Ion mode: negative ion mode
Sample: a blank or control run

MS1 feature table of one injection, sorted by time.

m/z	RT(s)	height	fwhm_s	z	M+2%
139.0054	280	1.7e5	77	-	-
125.0051	280	1.5e5	28	-	-
368.0352	280	1.4e5	49	-	-
210.0251	280	9.5e4	67	-	-
211.0247	280	7.4e4	12	-	-
269.2475	282	1.6e5	18	-	-
95.0236	282	1.2e5	24	-	-
138.9393	282	1.2e5	34	-	-
146.0173	282	9.7e4	20	-	-
92.0239	282	9.5e4	57	-	-
175.0097	284	1.2e5	34	-	-
225.0428	284	1.2e5	14	-	-
220.1775	284	9.9e4	20	-	-
96.9760	286	1.4e5	170	-	-
278.0419	286	1.3e5	59	-	-
186.1122	286	1.3e5	69	-	-
149.0593	286	1.1e5	43	-	-
237.0154	286	9.2e4	16	-	-
178.0143	288	9.1e4	28	-	-
195.1377	290	1.1e5	76	-	-
124.0026	290	8.2e4	24	-	-
228.2036	290	8.2e4	12	-	-
378.0728	292	1.4e5	35	-	-
153.0190	292	1.1e5	27	-	-
199.1326	294	1.3e5	61	-	-
306.0365	296	1.1e5	14	-	-
183.0647	296	9.8e4	13	-	-
212.0096	296	8.1e4	33	-	-
98.9654	296	8.1e4	15	-	-
248.0253	298	1.8e5	57	-	-
221.0204	298	1.3e5	20	-	-
327.0371	298	1.2e5	71	-	-
248.0788	298	1.1e5	26	-	-
290.0423	298	9.1e4	10	-	-
229.0468	298	8.3e4	14	-	-
166.0092	298	8.0e4	14	-	-
90.0082	300	1.3e5	24	-	-
79.9553	300	1.3e5	32	-	-
368.0538	300	1.1e5	26	-	-
377.1405	300	1.1e5	24	-	-
142.0143	300	9.1e4	29	-	-
217.1069	302	1.5e5	154	-	-
192.0037	302	1.2e5	91	-	-
144.1095	302	1.1e5	22	-	-
104.0338	302	9.3e4	20	-	-
71.0124	302	9.3e4	18	-	-
212.0737	302	9.2e4	12	-	-
406.0421	302	8.2e4	18	-	-
153.0290	304	1.2e5	61	-	-
260.0418	304	9.7e4	45	-	-
255.0262	306	1.1e5	92	-	-
111.9359	306	1.1e5	18	-	-
156.0111	306	9.5e4	26	-	-
112.0218	306	7.1e4	16	-	-
127.0134	308	1.8e5	45	-	-
117.0672	308	1.3e5	45	-	-
220.1776	308	9.6e4	18	-	-
123.0014	308	8.3e4	16	-	-
167.0084	310	1.4e5	146	-	-
91.0296	310	1.3e5	43	-	-
249.9995	310	1.2e5	41	-	-
256.0365	310	1.0e5	25	-	-
140.0338	310	8.4e4	35	-	-
146.0174	310	7.9e4	16	-	-
139.0055	314	1.7e5	99	-	-
338.0529	314	1.1e5	14	-	-
152.0700	314	1.1e5	36	-	-
193.0252	314	1.0e5	22	-	-
221.0204	314	1.0e5	85	-	-
241.0470	314	8.8e4	16	-	-
90.9699	314	8.5e4	16	-	-
170.0809	314	7.8e4	8	-	-
183.0032	316	1.6e5	18	-	-
117.0735	316	1.3e5	16	-	-
257.1020	316	1.2e5	134	-	-
79.9554	316	1.1e5	63	-	-
237.0155	316	9.2e4	16	-	-
248.0314	316	7.9e4	20	-	-
185.0283	316	7.5e4	26	-	-
388.0318	317	1.6e5	59	-	-
311.1674	317	1.3e5	217	-	-
257.1384	317	9.0e4	30	-	-
250.1439	317	9.0e4	22	-	-
137.5087	317	8.3e4	27	-	-
306.0360	317	7.5e4	12	-	-
242.1750	319	1.1e5	29	-	-
144.1096	319	1.1e5	14	-	-
232.0462	319	9.5e4	19	-	-
395.0455	321	9.6e4	10	-	-
116.0419	321	7.9e4	14	-	-
396.0237	323	1.2e5	33	-	-
393.0585	323	1.1e5	16	-	-
271.2268	323	1.0e5	30	-	-
238.0463	323	7.8e4	22	-	-
172.0965	325	1.1e5	28	-	-
177.0403	325	8.2e4	18	-	-
184.0601	325	7.8e4	10	-	-
165.0541	325	7.6e4	10	-	-
378.0726	327	1.0e5	28	-	-
409.0529	327	9.8e4	39	-	-
197.0298	327	7.0e4	10	-	-
311.0423	329	1.3e5	12	-	-
193.1221	329	1.1e5	16	-	-
157.9635	329	1.1e5	10	-	-
330.0268	329	9.0e4	36	-	-
89.0422	329	8.5e4	20	-	-
95.0236	329	6.9e4	26	-	-
142.0032	331	7.7e4	24	-	-
155.9923	331	7.6e4	25	-	-
235.1692	334	1.6e5	112	-	-
278.0421	334	1.3e5	22	-	-
153.0906	334	1.3e5	232	-	-
377.1404	334	1.0e5	42	-	-
210.0505	334	1.0e5	22	-	-
238.1071	334	9.2e4	71	-	-
350.0529	334	8.3e4	18	-	-
90.0082	334	7.3e4	18	-	-
250.0357	335	1.7e5	65	-	-
204.0151	335	1.4e5	18	-	-
208.0387	335	1.0e5	12	-	-
173.9932	335	8.6e4	16	-	-
260.0419	335	8.6e4	12	-	-
151.0497	335	8.4e4	24	-	-
232.0251	335	6.9e4	12	-	-
206.0297	337	1.3e5	236	-	-
149.0593	337	9.8e4	22	-	-
280.9970	337	9.2e4	43	-	-
228.2038	337	8.4e4	28	-	-
229.1431	337	6.1e4	20	-	-
216.9990	339	1.5e5	331	-	-
130.0575	339	1.2e5	175	-	-
166.0244	339	1.1e5	26	-	-
142.0144	339	1.1e5	16	-	-
114.9348	341	1.1e5	22	-	-
237.0042	341	1.0e5	110	-	-
125.0228	341	9.8e4	28	-	-
111.0072	341	9.3e4	48	-	-
301.0103	341	8.8e4	30	-	-
299.1492	343	6.3e4	18	-	-
243.0244	345	9.3e4	45	-	-
210.0252	347	1.0e5	39	-	-
107.0487	349	1.6e5	211	-	-
163.0597	349	1.2e5	71	-	-
92.0460	349	8.8e4	24	-	-
116.0419	349	7.0e4	45	-	-
136.0081	351	1.7e5	12	-	-
186.1121	351	1.2e5	16	-	-
153.0189	351	1.0e5	41	-	-
325.1830	351	9.1e4	26	-	-
141.0541	351	7.4e4	29	-	-
243.1225	351	7.3e4	16	-	-
175.0096	353	1.5e5	53	-	-
303.0259	353	1.3e5	49	-	-
134.0344	353	1.2e5	57	-	-
173.9931	353	1.1e5	8	-	-
256.0364	353	9.7e4	41	-	-
99.0073	353	8.4e4	43	-	-
220.0361	353	7.3e4	16	-	-
235.0094	355	1.4e5	113	-	-
199.0360	355	9.7e4	22	-	-
193.0253	355	8.7e4	28	-	-
111.9359	355	6.8e4	12	-	-
128.0112	357	1.2e5	67	-	-
150.0293	357	1.2e5	125	-	-
173.0441	357	1.1e5	93	-	-
210.0408	357	9.7e4	16	-	-
239.1389	357	9.0e4	32	-	-
280.2352	359	9.5e4	20	-	-
368.0350	359	7.9e4	24	-	-
178.0244	361	1.5e5	149	-	-
77.0130	361	1.2e5	97	-	-
76.9685	361	1.1e5	29	-	-
177.0118	361	9.3e4	49	-	-
338.0531	361	6.8e4	10	-	-
180.0065	363	1.7e5	42	-	-
212.0737	363	8.3e4	20	-	-
172.0137	365	1.4e5	129	-	-
264.0344	365	1.2e5	18	-	-
149.0089	365	9.6e4	39	-	-
156.0111	365	8.4e4	13	-	-
253.2162	367	1.4e5	43	-	-
232.0253	367	5.6e4	20	-	-
227.0912	369	1.1e5	59	-	-
409.0532	369	1.0e5	14	-	-
138.9399	369	9.1e4	67	-	-
255.0261	371	1.1e5	55	-	-
327.0370	371	1.0e5	29	-	-
275.0313	371	1.0e5	22	-	-
257.1383	371	1.0e5	38	-	-
250.1437	371	9.8e4	28	-	-
170.9954	373	1.5e5	166	-	-
212.0095	373	1.1e5	24	-	-
390.0474	373	1.0e5	57	-	-
229.1067	373	8.5e4	31	-	-
260.0418	373	7.8e4	65	-	-
130.0131	373	7.6e4	10	-	-
85.0110	373	7.6e4	22	-	-
140.0338	373	7.2e4	45	-	-
388.0320	375	1.1e5	29	-	-
83.0123	375	9.3e4	28	-	-
271.2268	375	9.0e4	20	-	-
125.0228	375	7.8e4	22	-	-
153.0402	375	6.7e4	12	-	-
141.0541	377	1.4e5	16	-	-
331.0314	377	1.1e5	17	-	-
155.9924	377	8.7e4	18	-	-
241.0467	377	7.1e4	16	-	-
139.9741	377	6.9e4	20	-	-
232.9828	379	1.8e5	18	-	-
182.5196	379	1.1e5	18	-	-
173.1168	379	1.1e5	93	-	-
338.0532	379	9.5e4	15	-	-
139.0748	379	6.0e4	16	-	-
137.0228	381	1.3e5	71	-	-
215.0196	381	1.2e5	169	-	-
148.0599	381	1.0e5	22	-	-
205.0068	381	9.7e4	258	-	-
111.0437	381	7.5e4	12	-	-
127.0133	383	1.3e5	47	-	-
184.0600	383	1.1e5	47	-	-
248.0252	383	1.0e5	91	-	-
157.9636	383	7.3e4	13	-	-
278.0420	385	9.4e4	38	-	-
185.0282	385	9.0e4	11	-	-
125.0956	385	8.0e4	15	-	-
204.0149	387	1.7e5	39	-	-
189.0233	387	1.1e5	22	-	-
152.0702	387	9.4e4	67	-	-
198.0123	387	7.5e4	11	-	-
215.1275	387	6.3e4	13	-	-
211.0246	388	1.2e5	39	-	-
123.0549	390	9.1e4	20	-	-
249.9997	390	7.3e4	16	-	-
147.0285	390	7.3e4	13	-	-
216.0037	392	1.6e5	177	-	-
200.1721	392	7.0e4	25	-	-
302.0149	392	6.1e4	18	-	-
280.2350	394	8.2e4	22	-	-
216.0149	394	6.0e4	18	-	-
97.0280	397	8.7e4	20	-	-
273.0155	397	7.9e4	18	-	-
196.0350	397	7.7e4	41	-	-
166.0241	397	6.4e4	12	-	-
169.9093	399	1.6e5	73	-	-
182.5196	399	1.2e5	18	-	-
104.0338	399	1.1e5	24	-	-
173.9932	399	9.6e4	26	-	-
201.0754	401	1.7e5	97	-	-
139.9740	401	9.5e4	12	-	-
351.0272	401	6.5e4	12	-	-
136.0191	403	1.7e5	73	-	-
242.0308	403	1.1e5	87	-	-
195.1377	403	9.9e4	65	-	-
178.0244	403	7.9e4	30	-	-
153.0291	403	7.6e4	14	-	-
184.0601	403	7.2e4	8	-	-
316.0419	403	7.0e4	20	-	-
239.1388	405	1.2e5	75	-	-
198.0125	405	1.0e5	15	-	-
136.0387	405	9.0e4	13	-	-
124.0021	405	7.2e4	16	-	-
338.0528	405	5.7e4	11	-	-
115.0021	407	1.5e5	13	-	-
174.5047	407	1.1e5	95	-	-
79.9554	407	9.1e4	38	-	-
293.0528	408	1.1e5	99	-	-
170.0172	408	7.8e4	17	-	-
136.0084	410	1.7e5	75	-	-
213.0755	410	1.3e5	160	-	-
142.0031	410	1.1e5	33	-	-
151.0497	410	1.0e5	71	-	-
213.1119	410	8.0e4	91	-	-
167.0527	410	7.2e4	13	-	-
213.1483	412	1.5e5	71	-	-
164.0015	412	9.5e4	47	-	-
155.9923	412	8.0e4	16	-	-
266.0884	412	6.8e4	17	-	-
192.0037	414	1.0e5	59	-	-
163.0596	414	9.9e4	17	-	-
409.0532	414	9.7e4	34	-	-
104.0338	414	8.3e4	59	-	-
278.0420	414	8.0e4	21	-	-
243.1225	414	7.9e4	28	-	-
265.1465	414	7.2e4	12	-	-
243.0247	414	6.7e4	8	-	-
183.1013	416	1.2e5	152	-	-
228.2039	416	1.0e5	24	-	-
227.0913	416	9.7e4	234	-	-
266.0421	416	9.3e4	51	-	-
112.0137	418	1.1e5	81	-	-
117.0673	418	1.1e5	67	-	-
172.0965	418	1.1e5	136	-	-
257.1383	418	9.4e4	22	-	-
173.9933	418	8.1e4	26	-	-
255.1228	420	1.1e5	105	-	-
229.1432	420	8.2e4	14	-	-
285.2697	420	6.8e4	24	-	-
177.0117	422	8.0e4	26	-	-
351.0274	422	7.0e4	30	-	-
139.9741	422	6.9e4	18	-	-
172.1410	422	6.9e4	24	-	-
153.0190	422	5.7e4	14	-	-
280.9970	424	7.5e4	24	-	-
396.0236	426	1.1e5	226	-	-
271.2269	426	9.1e4	87	-	-
352.0407	426	6.6e4	22	-	-
152.0700	428	7.5e4	12	-	-
159.1011	430	1.5e5	469	-	-
186.1121	430	1.0e5	97	-	-
127.0497	430	9.4e4	20	-	-
368.0352	430	9.1e4	20	-	-
149.0090	430	8.5e4	42	-	-
128.0111	430	8.1e4	36	-	-
183.0649	430	6.8e4	14	-	-
273.1849	430	6.7e4	26	-	-
126.0180	430	6.1e4	14	-	-
114.9348	432	1.2e5	187	-	-
175.0098	432	9.3e4	41	-	-
210.0249	432	9.1e4	22	-	-
243.0247	432	8.0e4	20	-	-
130.0939	434	9.2e4	71	-	-
74.9923	434	7.9e4	18	-	-
127.0134	436	1.5e5	24	-	-
102.0081	436	1.4e5	28	-	-
83.0123	436	9.3e4	81	-	-
297.0266	436	8.0e4	22	-	-
214.0354	436	7.2e4	16	-	-
160.0601	436	6.4e4	35	-	-
170.0174	438	1.0e5	24	-	-
330.0268	438	9.9e4	46	-	-
125.0228	438	8.6e4	37	-	-
185.0284	438	7.3e4	16	-	-
154.9459	440	9.9e4	36	-	-
197.0300	440	7.6e4	14	-	-
264.0348	442	9.2e4	14	-	-
303.0261	442	8.1e4	16	-	-
229.1068	442	7.4e4	91	-	-
238.1072	444	7.9e4	30	-	-
255.0261	444	7.0e4	18	-	-
157.9636	444	5.6e4	18	-	-
124.0022	446	1.1e5	41	-	-
171.0127	446	9.6e4	18	-	-
165.0542	446	8.8e4	53	-	-
198.0126	446	8.8e4	77	-	-
338.0532	446	8.7e4	32	-	-
138.9395	446	8.1e4	48	-	-
71.0124	446	8.0e4	44	-	-
189.0232	446	7.0e4	24	-	-
138.9422	446	5.9e4	16	-	-
144.0286	446	5.9e4	10	-	-
193.1220	446	5.6e4	20	-	-
220.1775	448	1.3e5	196	-	-
139.0497	448	1.0e5	50	-	-
82.0283	448	9.9e4	119	-	-
124.9940	450	1.7e5	38	-	-
111.0436	450	8.2e4	58	-	-
381.2014	452	1.5e5	44	-	-
253.2162	452	1.1e5	84	-	-
151.0498	452	9.9e4	28	-	-
280.2351	452	7.6e4	25	-	-
163.0597	452	7.3e4	22	-	-
128.0702	454	9.9e4	54	-	-
197.0805	454	9.1e4	46	-	-
211.0963	454	7.7e4	16	-	-
301.0103	456	9.9e4	34	-	-
229.1431	456	7.4e4	12	-	-
117.0673	456	7.2e4	46	-	-
393.0587	456	7.1e4	22	-	-
162.9586	458	9.1e4	40	-	-
129.0290	458	7.5e4	20	-	-
220.0362	458	6.5e4	30	-	-
167.0699	458	6.4e4	18	-	-
126.0079	460	1.2e5	83	-	-
140.0338	460	1.0e5	46	-	-
153.0290	460	6.9e4	10	-	-
306.0369	460	6.4e4	18	-	-
208.0150	464	1.8e5	56	-	-
149.9869	464	1.7e5	174	-	-
180.0066	464	1.3e5	75	-	-
227.0310	464	1.3e5	63	-	-
173.0441	464	1.3e5	68	-	-
376.0319	464	1.2e5	151	-	-
91.0490	464	8.7e4	22	-	-
139.0133	466	1.5e5	76	-	-
309.0270	466	1.1e5	112	-	-
178.0243	466	9.9e4	150	-	-
356.0634	466	9.8e4	157	-	-
368.0541	466	9.2e4	74	-	-
278.0419	466	8.5e4	78	-	-
273.1847	466	8.2e4	14	-	-
297.0264	466	7.7e4	16	-	-
173.9931	466	7.6e4	34	-	-
157.9636	466	7.0e4	18	-	-
173.1168	468	1.1e5	224	-	-
128.0113	468	8.8e4	46	-	-
167.0084	470	1.1e5	38	-	-
97.0280	470	9.5e4	50	-	-
111.0072	470	8.2e4	76	-	-
303.0262	470	8.2e4	10	-	-
338.0529	470	7.7e4	22	-	-
